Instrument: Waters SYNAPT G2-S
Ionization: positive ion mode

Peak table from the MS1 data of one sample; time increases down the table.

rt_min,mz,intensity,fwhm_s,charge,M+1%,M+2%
0.77,166.098,2.0e3,12,-,-,-
0.77,219.048,1.0e3,20,-,-,-
0.77,241.031,8.5e2,20,-,-,-
0.77,146.027,5.0e2,24,-,-,-
0.85,145.050,1.4e3,29,-,-,-
0.85,221.064,1.3e3,17,-,-,-
0.85,472.989,1.1e3,17,-,-,-
0.85,287.068,7.6e2,17,-,-,-
0.85,213.049,7.2e2,17,-,-,-
0.90,137.060,1.9e3,15,-,-,-
0.90,466.979,1.8e3,17,-,-,-
0.90,491.085,1.7e3,17,-,-,-
0.90,190.119,1.5e3,17,-,-,-
0.90,261.988,9.0e2,20,-,-,-
0.90,147.003,7.7e2,25,-,-,-
0.98,136.015,1.7e3,15,-,-,-
0.98,159.078,1.3e3,28,-,-,-
0.98,124.992,1.2e3,20,-,-,-
0.98,185.103,1.2e3,23,-,-,-
0.98,223.939,9.1e2,23,-,-,-
0.98,173.962,9.0e2,20,-,-,-
0.98,171.113,8.1e2,24,-,-,-
0.98,235.080,7.1e2,20,-,-,-
0.98,145.967,5.2e2,33,-,-,-
1.04,150.056,2.0e3,32,-,-,-
1.04,224.067,1.9e3,16,-,-,-
1.04,366.040,1.7e3,20,-,-,-
1.04,230.012,1.5e3,25,-,-,-
1.04,199.022,1.4e3,36,-,-,-
1.04,238.094,1.2e3,25,-,-,-
1.04,172.097,1.0e3,23,-,-,-
1.04,227.139,9.5e2,15,-,-,-
1.04,168.981,9.2e2,16,-,-,-
1.04,240.084,8.2e2,25,-,-,-
1.04,406.170,7.8e2,23,-,-,-
1.04,288.088,6.6e2,15,-,-,-
1.04,313.081,5.5e2,23,-,-,-
1.04,200.129,5.2e2,28,-,-,-
1.10,274.104,2.0e3,15,-,-,-
1.10,213.124,1.8e3,20,-,-,-
